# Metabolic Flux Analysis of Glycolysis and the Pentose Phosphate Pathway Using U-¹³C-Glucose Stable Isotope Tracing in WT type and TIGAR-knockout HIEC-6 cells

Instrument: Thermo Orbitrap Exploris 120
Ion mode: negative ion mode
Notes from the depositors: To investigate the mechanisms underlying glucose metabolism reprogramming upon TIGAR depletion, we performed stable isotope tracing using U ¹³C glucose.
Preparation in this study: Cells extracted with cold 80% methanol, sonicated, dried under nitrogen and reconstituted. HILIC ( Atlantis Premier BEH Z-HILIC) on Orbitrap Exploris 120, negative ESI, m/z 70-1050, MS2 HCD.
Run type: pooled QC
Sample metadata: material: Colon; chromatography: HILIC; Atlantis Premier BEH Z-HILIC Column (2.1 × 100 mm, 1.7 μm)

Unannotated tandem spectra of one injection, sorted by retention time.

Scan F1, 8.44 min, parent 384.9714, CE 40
83.9772:3 100.9339:4 201.0712:37 202.0788:99 203.0873:100

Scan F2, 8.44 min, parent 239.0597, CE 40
59.0138:21 61.9885:4 74.9908:5 91.0220:10 93.0016:6 115.9206:12 116.9285:17 142.9256:4 194.9060:8 201.0715:18 202.0788:59 203.0870:57 223.0284:100

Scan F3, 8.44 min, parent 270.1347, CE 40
82.0480:4 98.9501:3 138.0700:4 201.0714:36 202.0788:100 203.0871:94 270.1349:9

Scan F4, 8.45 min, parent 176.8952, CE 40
50.7038:16 59.1591:14 71.8589:16 73.1430:16 76.9703:23 93.5497:15 109.3405:14 116.9285:28 160.2433:15 176.8955:100

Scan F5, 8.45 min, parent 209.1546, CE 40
99.9262:11 134.8949:8 201.0717:32 202.0788:100 203.0870:95 209.1544:36

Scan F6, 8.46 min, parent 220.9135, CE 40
53.9485:3 59.0139:12 75.0320:4 136.0720:3 138.9107:7 156.9210:31 201.0715:36 202.0788:95 203.0507:5 203.0869:100 220.9144:5

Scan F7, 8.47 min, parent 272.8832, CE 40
116.9287:100 201.0714:28 202.0788:74 203.0872:73 219.0830:4 236.8645:3 272.8837:26

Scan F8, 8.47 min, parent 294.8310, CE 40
116.9287:21 176.8960:10 194.9067:6 201.0715:42 202.0788:100 203.0867:96 259.8177:20 276.8206:69 294.8315:19

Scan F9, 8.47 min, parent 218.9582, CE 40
59.0140:5 59.8918:3 100.9335:5 115.9555:10 116.9286:7 118.9271:5 144.9060:4 159.9451:6 162.9161:23 176.8948:4 177.9036:6 178.9113:5 200.9321:4 201.0710:33 201.8505:22 202.0788:100 203.0867:94

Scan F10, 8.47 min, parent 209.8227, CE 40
84.9910:10 99.9257:15 201.0717:31 202.0788:100 203.0869:99 209.8234:30

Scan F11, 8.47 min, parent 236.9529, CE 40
59.0139:83 60.0175:5 116.9287:100 133.9681:6 162.9170:4 177.9583:4 194.9825:3 201.0722:12 202.0788:37 203.0874:38

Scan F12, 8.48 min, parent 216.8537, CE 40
59.0139:22 99.9262:5 116.9287:73 174.9932:7 199.8512:100 201.0716:13 202.0788:41 203.0866:33 216.8539:68

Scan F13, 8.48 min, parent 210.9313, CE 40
59.0140:10 107.9284:7 151.9179:7 154.0637:5 166.9315:10 167.1449:10 171.1701:3 184.9420:5 201.0714:32 202.0788:100 203.0868:99

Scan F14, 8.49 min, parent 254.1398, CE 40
167.0720:7 180.0670:15 201.0717:34 202.0788:100 203.0873:97 254.1405:11

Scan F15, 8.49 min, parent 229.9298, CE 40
107.8906:3 201.0717:35 202.0535:4 202.0788:99 203.0504:4 203.0874:100

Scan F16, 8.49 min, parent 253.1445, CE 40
53.9269:3 59.9374:3 201.0711:28 202.0558:5 202.0788:100 202.9776:4 203.0869:91 209.1537:14

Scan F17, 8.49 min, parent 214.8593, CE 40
59.9985:3 78.9595:4 114.9344:10 116.9289:12 197.8563:29 201.0719:28 202.0788:100 202.9789:4 203.0870:99 214.8593:22

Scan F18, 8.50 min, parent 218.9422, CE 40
59.0141:4 100.9340:4 115.9553:8 116.9287:8 118.9267:6 159.9450:9 162.9159:18 174.9693:6 177.9030:6 178.9122:5 200.9336:5 201.0719:35 201.8503:22 202.0788:100 203.0868:100 218.9425:10

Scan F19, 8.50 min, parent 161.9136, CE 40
115.9208:100 117.9290:9 161.9134:16

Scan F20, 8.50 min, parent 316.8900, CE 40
59.0142:9 80.0103:3 85.0597:3 116.9288:69 117.9289:3 176.8964:5 194.9061:20 201.0719:33 202.0788:93 203.0870:100 216.1662:3 229.1605:14 298.8812:4

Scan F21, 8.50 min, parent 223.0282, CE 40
61.9880:4 74.9907:8 75.9906:4 149.0092:4 150.0096:4 183.2277:3 201.0712:39 202.0788:100 203.0867:98 207.9971:5

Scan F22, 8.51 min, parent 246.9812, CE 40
59.0138:30 141.0173:9 194.1189:3 201.0710:34 202.0788:100 203.0867:93

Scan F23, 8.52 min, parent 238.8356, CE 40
59.0139:19 61.9886:4 74.9910:9 91.0223:8 93.0014:4 115.9208:13 116.9285:18 142.9248:4 149.0102:4 194.9064:11 201.0716:27 202.0788:71 203.0873:62 223.0286:100 223.0567:3 238.8368:16

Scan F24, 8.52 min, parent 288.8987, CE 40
76.8841:3 121.1577:3 127.9327:3 201.0712:36 202.0578:3 202.0788:98 202.1028:5 203.0871:100 218.8661:3 229.8855:16 244.9090:8 246.8890:4 288.8996:10

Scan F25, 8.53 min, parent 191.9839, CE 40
56.2153:10 59.0139:100 63.4385:10 95.7272:9 102.6165:10 132.9703:19 133.9409:10

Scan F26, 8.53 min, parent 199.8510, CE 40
60.9502:20 99.9264:46 167.1894:20 199.8520:100

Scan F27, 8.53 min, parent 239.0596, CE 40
59.0138:19 61.9885:3 74.9907:4 91.0224:8 93.0016:8 115.9213:9 116.9284:15 118.9265:4 142.9261:4 149.0099:4 194.9058:10 201.0712:20 202.0788:59 203.0872:57 223.0286:100 223.0569:3

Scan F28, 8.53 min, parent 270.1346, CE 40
114.9346:3 178.1230:3 201.0719:32 202.0788:100 202.9770:6 203.0869:84 223.1355:3 270.1364:6

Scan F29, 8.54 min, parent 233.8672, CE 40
99.9260:4 159.8681:10 177.8776:5 189.8778:21 201.0715:30 202.0560:6 202.0788:93 202.9790:3 203.0870:100 233.8664:5

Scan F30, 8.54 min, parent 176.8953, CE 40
53.9888:19 76.9700:29 94.9811:39 94.9891:20 113.9632:23 116.9287:36 166.9617:19 176.8957:100

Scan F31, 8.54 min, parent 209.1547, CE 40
99.9261:6 134.8946:8 201.0714:37 202.0788:100 203.0526:3 203.0870:97 209.1549:23

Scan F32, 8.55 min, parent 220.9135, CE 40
59.0139:16 65.9407:3 115.9208:4 138.9106:8 156.9212:31 178.9836:5 201.0717:37 202.0788:92 202.1028:5 203.0868:100 220.9128:6

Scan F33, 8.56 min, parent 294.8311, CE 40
116.9284:27 176.8958:5 194.9064:11 201.0709:36 202.0788:97 203.0868:100 259.8188:15 276.8204:55 292.8808:3 294.8315:20

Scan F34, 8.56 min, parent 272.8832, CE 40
116.9287:100 168.9283:3 201.0714:28 202.0788:90 203.0871:92 229.1618:3 254.8737:4 269.8252:3 272.8837:25

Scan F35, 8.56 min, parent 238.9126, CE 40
59.0138:15 74.9908:8 91.0221:8 115.9211:9 116.9287:18 149.0103:5 194.9067:7 201.0717:20 202.0788:60 203.0870:61 223.0285:100

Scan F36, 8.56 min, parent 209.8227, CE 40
84.9910:5 99.9262:13 190.7761:3 201.0712:35 202.0788:100 203.0868:93 209.8233:28

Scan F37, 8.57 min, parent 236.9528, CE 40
59.0139:90 60.0173:7 99.9257:4 116.9287:100 133.9687:5 162.9168:5 177.9034:3 194.9825:4 201.0714:15 202.0788:42 203.0870:40

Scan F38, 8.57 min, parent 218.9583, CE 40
59.0142:5 100.9336:4 115.9557:4 116.9289:8 118.9269:5 154.9278:4 159.9459:8 162.9160:17 174.9704:5 178.9123:4 201.0714:37 201.8501:17 202.0788:100 203.0870:85

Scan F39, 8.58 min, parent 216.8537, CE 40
59.0138:16 99.9261:5 116.9286:78 174.9921:6 199.8511:100 201.0715:14 202.0788:41 203.0870:40 216.8538:70

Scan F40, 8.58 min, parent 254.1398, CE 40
167.0708:6 180.0668:17 201.0721:28 202.0788:90 203.0870:100 254.1411:10
